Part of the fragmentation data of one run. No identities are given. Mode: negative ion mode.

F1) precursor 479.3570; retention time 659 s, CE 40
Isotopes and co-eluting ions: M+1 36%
# INTENSE
479.3564
# MODERATE
206.9000 274.8886 300.9911
# FAINT
52.0695 78.9502 85.8994 137.8641 177.0314 337.1878 342.8789 351.2049 374.0854 469.3647

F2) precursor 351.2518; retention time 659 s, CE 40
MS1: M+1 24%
# INTENSE
283.2643 300.9930 351.2517
# FAINT
83.8850 90.0005 159.1924 276.2332 290.9885

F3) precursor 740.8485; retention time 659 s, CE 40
# INTENSE
279.2332 280.2374 281.2473
# MODERATE
78.9585 152.9967 221.7610 301.0074
# FAINT
159.1467 300.8852 300.9518 500.1325 636.3474

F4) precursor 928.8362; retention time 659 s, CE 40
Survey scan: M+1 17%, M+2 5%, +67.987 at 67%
# INTENSE
215.9970
# MODERATE
90.8635 215.9722 278.1604 301.0087 372.3751 612.6373 748.4284

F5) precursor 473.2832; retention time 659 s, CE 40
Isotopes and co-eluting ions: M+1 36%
# INTENSE
473.2828
# MODERATE
205.1595 300.9785
# FAINT
386.2275 457.2586

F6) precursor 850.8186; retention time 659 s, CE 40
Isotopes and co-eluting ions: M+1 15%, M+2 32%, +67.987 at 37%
# INTENSE
300.9920
# MODERATE
80.0680 152.9269 260.0184 272.2029 294.7502 373.9853 462.4320 464.3412 709.7585

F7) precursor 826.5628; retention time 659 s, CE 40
# INTENSE
59.0129 121.9643 169.0001 216.2692 239.8934 279.2351 300.9754 393.8980

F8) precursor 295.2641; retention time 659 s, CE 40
# INTENSE
130.9826 158.9777 295.2684
# MODERATE
114.9873 226.9656
# FAINT
73.9126 98.9557 102.9877 178.9930 201.9764 226.9924 227.2020

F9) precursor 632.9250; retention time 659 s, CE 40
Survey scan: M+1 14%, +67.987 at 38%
# INTENSE
213.6086 300.9965
# MODERATE
62.4557 213.5830
# FAINT
58.4784 65.7583 71.8530 112.3617 113.5163 193.4810 207.5799 219.8363 315.2848

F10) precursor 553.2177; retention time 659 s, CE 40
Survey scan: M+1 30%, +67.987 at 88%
# INTENSE
281.2477 300.9940
# MODERATE
102.9566 112.9857 280.9243 417.2471 485.2315

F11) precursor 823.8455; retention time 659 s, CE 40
# INTENSE
221.7311 221.7519 300.9816
# MODERATE
62.5274 239.7206 272.6534 312.4061 579.8289

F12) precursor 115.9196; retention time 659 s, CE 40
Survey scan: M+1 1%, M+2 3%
# INTENSE
115.9196
# MODERATE
62.5046 99.9252
# FAINT
55.1830 62.2854 62.5015 63.7113 70.7152 77.1568 80.7223 107.1704

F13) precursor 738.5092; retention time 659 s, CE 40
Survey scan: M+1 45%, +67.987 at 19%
# INTENSE
279.2329
# MODERATE
78.9579 738.5096
# FAINT
140.0122 152.9949 279.2012 300.9909 709.5262

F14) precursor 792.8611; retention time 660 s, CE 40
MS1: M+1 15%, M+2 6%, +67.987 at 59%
# INTENSE
112.9856 300.9868
# MODERATE
66.0013 129.8778 182.7904 710.1957

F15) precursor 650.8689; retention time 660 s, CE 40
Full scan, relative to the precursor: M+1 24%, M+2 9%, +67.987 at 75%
# INTENSE
300.9989
# MODERATE
57.9982 174.9581 217.8622 242.1149 283.2064 310.3301 358.7011
# FAINT
60.0561

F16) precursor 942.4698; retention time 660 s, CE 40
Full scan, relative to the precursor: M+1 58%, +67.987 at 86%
# INTENSE
300.9829 709.6938
# MODERATE
198.0097 279.2355 479.6785

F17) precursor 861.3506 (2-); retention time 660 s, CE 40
# INTENSE
215.9510
# MODERATE
241.0108 279.2339 300.9878 316.9479 452.9201 754.9832 789.2353 1213.1166 1537.1294
# FAINT
254.6848 439.0002

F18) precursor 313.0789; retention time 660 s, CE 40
# INTENSE
91.0209
# MODERATE
74.9898 273.0007 300.9832
# FAINT
93.0012 102.8545 125.8659 165.0187 176.9600 220.0446 252.9915 264.9910 267.2744 288.7576

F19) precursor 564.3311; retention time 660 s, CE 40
# INTENSE
214.0878
# MODERATE
112.9847 279.2366 300.9955 504.3178
# FAINT
53.0625 72.1040 76.9684 154.9763

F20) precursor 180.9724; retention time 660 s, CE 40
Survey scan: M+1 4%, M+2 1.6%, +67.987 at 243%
# INTENSE
112.9845
# FAINT
149.0106

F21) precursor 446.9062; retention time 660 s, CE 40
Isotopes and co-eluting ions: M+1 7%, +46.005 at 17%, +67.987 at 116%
# INTENSE
146.9601 174.9554 242.9435
# FAINT
91.9750 118.9660 160.9778 165.7929 298.9954 300.9662 301.0082 310.9357 333.2934

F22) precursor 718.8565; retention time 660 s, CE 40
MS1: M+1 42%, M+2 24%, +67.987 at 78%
# INTENSE
216.2508
# MODERATE
300.9832 383.2426
# FAINT
54.9617 500.6740

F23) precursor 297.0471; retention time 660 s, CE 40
# INTENSE
149.0088 297.0477
# MODERATE
92.9277 132.9815 160.9774 264.9858 276.9926 281.0185
# FAINT
71.0009 256.9846

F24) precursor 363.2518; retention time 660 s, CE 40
# INTENSE
130.9827 158.9778 226.9659 295.2644 363.2523
# MODERATE
114.9874
# FAINT
102.9879 112.9319 144.1127 181.8368 300.9837 302.9887 322.9999 343.0044

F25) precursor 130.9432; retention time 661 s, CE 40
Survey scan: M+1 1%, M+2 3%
# INTENSE
51.0921 52.3374 55.6431 62.5777 74.5368 112.1932 115.9204

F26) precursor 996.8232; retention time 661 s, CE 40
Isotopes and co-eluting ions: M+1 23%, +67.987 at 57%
# INTENSE
254.3129 300.9674 301.0094 710.3464
# MODERATE
112.1421 672.2970

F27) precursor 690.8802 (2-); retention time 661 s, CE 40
# INTENSE
300.9633 301.0051 709.7377
# MODERATE
109.3157 124.7088 125.3260 129.4118 131.9514 139.3669 141.0634 220.8280 227.0040 331.2516 483.2979

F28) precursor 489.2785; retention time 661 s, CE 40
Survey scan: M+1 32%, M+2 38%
# INTENSE
283.1107
# MODERATE
300.9864
# FAINT
125.0245 148.9576 150.0067 246.1366 267.0808 283.0768 284.9327 352.3886

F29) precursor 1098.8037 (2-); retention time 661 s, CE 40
# INTENSE
214.4475
# MODERATE
301.0028
# FAINT
189.6063 197.0879 215.1831 225.0598 231.0388 310.8031 400.2698 457.2732 566.6768 759.6350 970.6155

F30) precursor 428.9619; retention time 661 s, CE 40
# INTENSE
89.0234 112.9854 157.0107 300.9738
# MODERATE
156.9980 166.0593 167.0619 225.0016 301.0163

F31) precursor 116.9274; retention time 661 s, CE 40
# INTENSE
116.9285
# MODERATE
84.0345 99.9251

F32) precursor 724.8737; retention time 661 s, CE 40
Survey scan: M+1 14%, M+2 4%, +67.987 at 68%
# INTENSE
215.0295
# MODERATE
112.9856 300.9861 355.1010
# FAINT
59.9427 90.8584 188.9656 248.9637 330.9938

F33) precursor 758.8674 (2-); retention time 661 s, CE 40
# INTENSE
300.9954
# MODERATE
157.5315 199.4651 221.9511 268.3157 516.8950 600.2721 710.5537 859.1636 960.1226 1075.9797

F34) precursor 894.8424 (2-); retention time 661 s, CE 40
# INTENSE
301.0042
# MODERATE
128.5244 203.4815 203.8940 300.9621 604.7533 711.1530 711.2783 1240.5040 1481.7361

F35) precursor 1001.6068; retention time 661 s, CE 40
# INTENSE
214.7673 279.2333
# MODERATE
280.2401 300.9945
# FAINT
78.9585 313.2029

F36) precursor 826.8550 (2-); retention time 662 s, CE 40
# INTENSE
215.1711 215.1973 279.2332 301.0017 766.5331
# MODERATE
124.0531 164.9126 179.0560 282.2458 328.6187 646.6152 1226.9489

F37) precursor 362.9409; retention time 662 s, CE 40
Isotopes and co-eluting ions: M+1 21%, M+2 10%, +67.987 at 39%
# INTENSE
130.9828 158.9779 226.9657 295.2641
# MODERATE
114.9878 216.9419
# FAINT
300.9962 322.9942 343.0021

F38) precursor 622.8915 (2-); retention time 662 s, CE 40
# INTENSE
300.9766 301.0179 710.8389
# MODERATE
143.1611 144.4168 146.8395 154.1822 262.6864 282.5366 323.9500 336.8926 463.1573 549.6141

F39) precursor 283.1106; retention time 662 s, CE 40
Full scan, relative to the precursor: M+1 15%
# INTENSE
283.1106
# MODERATE
267.0790
# FAINT
59.8940 189.9963 242.9902 262.9953 268.0900

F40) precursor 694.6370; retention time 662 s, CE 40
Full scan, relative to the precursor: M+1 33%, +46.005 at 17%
# INTENSE
300.9877 694.6437
# MODERATE
64.8870 66.0971 80.0889 159.1392 168.8632 189.0298 201.8092 282.9744 322.0153 351.3684 495.5854 566.5495

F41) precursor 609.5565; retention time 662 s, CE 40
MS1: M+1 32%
# INTENSE
300.9919
# MODERATE
70.0129 159.1129 246.9599

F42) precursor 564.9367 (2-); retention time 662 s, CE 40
# INTENSE
89.0231 112.9856 157.0110 213.5301 213.5692 279.2333 292.9919 300.9917 504.3112
# MODERATE
78.9587 221.7415 221.7645 225.0000 360.9771

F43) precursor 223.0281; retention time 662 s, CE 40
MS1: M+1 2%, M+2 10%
# INTENSE
223.0281
# FAINT
74.9896 93.0002 112.9855 149.0087 182.9888 202.9958 206.9968

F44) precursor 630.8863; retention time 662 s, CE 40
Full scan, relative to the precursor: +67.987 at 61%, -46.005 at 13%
# INTENSE
220.1452
# MODERATE
100.0252 220.1239 245.7507 432.0732 501.2262

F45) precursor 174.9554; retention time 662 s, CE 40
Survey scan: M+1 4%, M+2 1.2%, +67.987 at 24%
# INTENSE
118.9652 146.9603
# MODERATE
174.9556
# FAINT
160.9761

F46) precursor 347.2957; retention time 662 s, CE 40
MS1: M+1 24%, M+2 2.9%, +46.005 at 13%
# INTENSE
347.2955
# FAINT
81.0333 122.0376 279.2340 300.9969 303.3106 305.2849

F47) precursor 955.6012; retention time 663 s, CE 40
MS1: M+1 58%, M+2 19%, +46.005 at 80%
# INTENSE
218.0040 279.2374 295.2318
# MODERATE
92.0928 95.9504 197.1031 300.9956 454.4836

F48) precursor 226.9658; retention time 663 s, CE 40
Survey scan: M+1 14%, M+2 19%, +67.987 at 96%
# INTENSE
130.9825 158.9777
# MODERATE
102.9874 114.9875
# FAINT
70.9982 86.9931 92.9949 142.9931 162.9994 178.9937 181.0728 187.0021 206.9892

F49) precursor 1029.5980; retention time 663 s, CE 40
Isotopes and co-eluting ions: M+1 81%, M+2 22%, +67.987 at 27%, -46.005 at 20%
# INTENSE
300.9938
# MODERATE
111.8799 126.9857 148.0440 338.7909 710.2414 881.4824 975.3375

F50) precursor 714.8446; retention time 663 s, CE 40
# INTENSE
152.9949 213.9200 255.2330
# MODERATE
78.9577 300.9974
# FAINT
55.9181 66.9183 145.1837 325.0526 449.4388 636.9211

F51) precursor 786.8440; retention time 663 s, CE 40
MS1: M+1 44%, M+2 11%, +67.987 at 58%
# INTENSE
300.9788 301.0207 710.8160
# MODERATE
146.0692 225.1483 281.0954

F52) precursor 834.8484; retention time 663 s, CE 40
# INTENSE
300.9997 710.9570
# MODERATE
97.9473 134.1559 335.7068 442.0905

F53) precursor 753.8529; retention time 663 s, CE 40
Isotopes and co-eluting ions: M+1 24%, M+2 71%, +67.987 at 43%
# INTENSE
300.9950
# MODERATE
176.1510 297.9328 710.8412 710.9673 727.7401

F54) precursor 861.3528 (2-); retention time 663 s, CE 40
# INTENSE
300.9672 301.0117 712.2346
# MODERATE
119.3284 122.4333 152.6982 156.6624 159.1660 230.2086 248.9590 384.9382 906.0551 1206.1356 1439.1340

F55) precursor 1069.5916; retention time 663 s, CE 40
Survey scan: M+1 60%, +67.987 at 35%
# INTENSE
221.7560 300.9391 301.0017 712.2204
# MODERATE
89.8995 175.1195 567.0925 601.5909

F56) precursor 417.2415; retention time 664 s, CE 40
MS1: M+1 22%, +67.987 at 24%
# INTENSE
281.2487
# MODERATE
152.9950 300.9777 417.2424
# FAINT
102.9562 281.2163 357.3236 373.3531

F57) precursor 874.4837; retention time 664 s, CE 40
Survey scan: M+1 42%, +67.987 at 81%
# INTENSE
300.9677 301.0110 710.6213
# MODERATE
76.9630 77.0703 104.0137 105.8783 158.1794 180.0917 279.2350 284.7211 453.5418 464.6866 717.9982

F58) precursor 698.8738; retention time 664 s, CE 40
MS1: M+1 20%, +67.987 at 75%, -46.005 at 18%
# INTENSE
300.9933
# MODERATE
374.2963
# FAINT
116.0467 248.8378 316.0688

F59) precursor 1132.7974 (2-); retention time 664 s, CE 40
# INTENSE
300.9895
# MODERATE
179.3202 230.7781 244.4292 408.8107 423.8790 710.4872 768.4802 959.3185 1454.3732

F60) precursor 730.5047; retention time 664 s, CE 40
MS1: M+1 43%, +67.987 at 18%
# INTENSE
152.9970 255.2371 271.2321 300.9970 711.5242 730.5125
# MODERATE
78.9584 79.0145 166.1592 421.1534 432.6983 516.3386 697.2053

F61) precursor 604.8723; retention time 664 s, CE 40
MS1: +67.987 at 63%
# INTENSE
214.1661 214.1920
# MODERATE
300.9662 301.0074 485.4663
# FAINT
356.3336

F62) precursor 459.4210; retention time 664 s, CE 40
# INTENSE
459.4207
# MODERATE
255.2376 301.0044
# FAINT
102.9564 112.9858 152.9961 286.2401 300.9692 355.1949 391.2287

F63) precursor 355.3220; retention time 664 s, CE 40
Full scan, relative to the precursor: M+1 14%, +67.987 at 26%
# INTENSE
355.3217
# MODERATE
281.2891 300.9709 301.0138 309.3192
# FAINT
71.0496 190.9931 231.0059 334.9973

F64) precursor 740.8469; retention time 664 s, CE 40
# INTENSE
78.9579 152.9950 279.2332 280.2366 281.2465
# MODERATE
300.9916
# FAINT
75.9839 154.0000 221.7554 301.0603 369.6776

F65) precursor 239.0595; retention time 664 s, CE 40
# INTENSE
223.0280
# MODERATE
102.9557
# FAINT
74.9896 91.0210 112.9847 149.0090 206.9957 222.9942

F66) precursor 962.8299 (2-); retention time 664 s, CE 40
# INTENSE
255.2336 279.2335 280.2400 301.0050
# MODERATE
164.0537 243.5467 256.2372 275.7314 635.8508 654.3792 680.8071 955.5446 1671.3954 1784.8602

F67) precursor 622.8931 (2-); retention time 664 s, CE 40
# INTENSE
300.9754 301.0169 711.7227
# MODERATE
130.2772 138.3296 141.0797 159.2469 233.3775 498.4622

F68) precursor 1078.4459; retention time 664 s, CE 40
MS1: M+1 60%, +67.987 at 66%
# INTENSE
300.9937
# MODERATE
254.2967 260.1947 279.2363 316.7281 365.7196 384.2097 389.2389 710.4413 738.8306

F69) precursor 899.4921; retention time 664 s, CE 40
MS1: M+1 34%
# INTENSE
62.5189 62.5223 300.9736 710.3486
# MODERATE
110.2632 393.8925

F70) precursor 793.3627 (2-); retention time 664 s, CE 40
# INTENSE
112.9845 248.9590 300.9692 301.0134 712.9167
# MODERATE
151.3454 180.9716 198.4747 285.8459 316.9476 384.9353 452.9260 758.1282 1161.5988

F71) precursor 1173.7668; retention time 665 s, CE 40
# INTENSE
221.7523 257.1562 300.9908
# MODERATE
93.0379 258.1602 276.0718 277.1836 629.2624 712.8287 754.5996

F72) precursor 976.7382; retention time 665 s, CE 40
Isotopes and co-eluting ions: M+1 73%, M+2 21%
# INTENSE
255.2330 279.2331 976.7381
# MODERATE
78.9579 300.9788
# FAINT
97.0582 152.9960 532.7023 710.3510

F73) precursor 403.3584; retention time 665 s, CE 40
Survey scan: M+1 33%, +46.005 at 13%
# INTENSE
130.9431 403.3587
# MODERATE
115.9197 301.0045
# FAINT
100.9326 183.1392 198.9313 361.3489

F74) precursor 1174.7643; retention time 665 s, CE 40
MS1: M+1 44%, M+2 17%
# INTENSE
301.0109 1174.7705
# MODERATE
257.1589 258.1618 300.9677 387.2217 710.3751 710.5010
# FAINT
434.1613 812.1992 926.4562

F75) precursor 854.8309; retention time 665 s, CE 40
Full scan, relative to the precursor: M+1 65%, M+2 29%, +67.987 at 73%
# INTENSE
301.0012
# MODERATE
156.9345 179.1337 399.8848 491.7106 525.0536 531.4233 710.8303 710.9537 715.2748

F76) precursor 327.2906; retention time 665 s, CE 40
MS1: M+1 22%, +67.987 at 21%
# INTENSE
281.2851 327.2908
# MODERATE
300.9904
# FAINT
102.9488 146.9398 190.9288 201.8494 211.1260 244.0395 266.9906 279.2728

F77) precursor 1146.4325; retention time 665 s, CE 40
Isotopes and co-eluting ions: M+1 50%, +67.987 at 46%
# INTENSE
221.7449 300.9822
# MODERATE
221.7666 300.9158 301.0392 622.3434 633.8778 1111.8864

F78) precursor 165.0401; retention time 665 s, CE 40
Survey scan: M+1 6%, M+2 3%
# INTENSE
149.0087 165.0402
# FAINT
74.9896 91.0209 93.0001 136.9312

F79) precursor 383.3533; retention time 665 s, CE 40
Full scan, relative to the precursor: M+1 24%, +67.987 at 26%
# INTENSE
110.9747 178.9650 300.9984 337.3489 383.3541
# FAINT
150.9546 169.1819 172.1490 178.9485 347.7876

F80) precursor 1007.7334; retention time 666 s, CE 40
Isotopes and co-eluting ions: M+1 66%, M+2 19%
# INTENSE
279.2325 300.9720 1007.7434
# MODERATE
184.2198 234.2408 301.0130 711.3517 779.8647

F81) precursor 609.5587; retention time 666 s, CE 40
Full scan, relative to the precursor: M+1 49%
# INTENSE
62.4920 300.9792
# MODERATE
89.2487 116.1771 323.1154

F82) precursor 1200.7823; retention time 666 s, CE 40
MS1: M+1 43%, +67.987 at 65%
# INTENSE
300.9812
# MODERATE
113.9322 120.1320 145.8811 166.0751 210.9117 296.0272 360.9727

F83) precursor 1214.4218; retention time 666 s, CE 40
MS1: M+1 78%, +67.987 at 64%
# INTENSE
221.7518 300.9829
# MODERATE
211.0299 300.8625 300.9153 301.0440 539.0625 713.1232 1029.8075 1129.8890

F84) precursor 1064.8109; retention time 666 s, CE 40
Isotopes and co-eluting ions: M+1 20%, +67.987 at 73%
# INTENSE
301.0050 711.4725
# MODERATE
292.2236 300.9624 372.4208 436.7088 878.9193

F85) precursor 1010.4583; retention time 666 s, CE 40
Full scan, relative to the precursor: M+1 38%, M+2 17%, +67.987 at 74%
# INTENSE
78.9579 82.0770 152.9962 279.2354 300.9791 584.5134 611.3928 738.5203 935.7924

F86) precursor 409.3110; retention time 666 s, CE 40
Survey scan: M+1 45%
# INTENSE
78.9584 152.9952
# MODERATE
75.0081 99.9242 143.9854 188.2090 300.9725 301.0083 311.7434 335.1069 335.2431 382.0895

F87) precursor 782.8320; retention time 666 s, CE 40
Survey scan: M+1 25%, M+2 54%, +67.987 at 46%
# INTENSE
215.1140 215.1404
# MODERATE
79.1146 154.0011 278.3445 301.0082 605.1324 747.7325

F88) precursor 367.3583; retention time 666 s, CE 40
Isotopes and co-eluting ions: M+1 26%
# INTENSE
367.3605
# MODERATE
300.9727
# FAINT
115.9392 283.2659 301.0154

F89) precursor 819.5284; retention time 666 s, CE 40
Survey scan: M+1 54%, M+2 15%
# INTENSE
300.9922 713.2557
# FAINT
61.0742 140.8245 237.0656 529.6328

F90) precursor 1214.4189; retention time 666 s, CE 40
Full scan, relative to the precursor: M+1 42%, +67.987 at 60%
# INTENSE
300.9680 301.0103 710.4573
# MODERATE
208.7745 228.8084 305.7338 609.0297

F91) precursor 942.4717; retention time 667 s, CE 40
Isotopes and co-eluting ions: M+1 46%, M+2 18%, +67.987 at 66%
# INTENSE
152.9961 279.2358 300.9710 301.0144 710.3237 738.5154
# MODERATE
179.9217 212.8961 257.9038 281.1342 474.1445 500.9554 693.6882

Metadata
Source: Triticum aestivum
MS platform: Thermo Q Exactive HF-X Orbitrap
Material: grain
Extract: 80% methanol
Method: negative polarity, C18
Strain: Zhoumai 22
Sample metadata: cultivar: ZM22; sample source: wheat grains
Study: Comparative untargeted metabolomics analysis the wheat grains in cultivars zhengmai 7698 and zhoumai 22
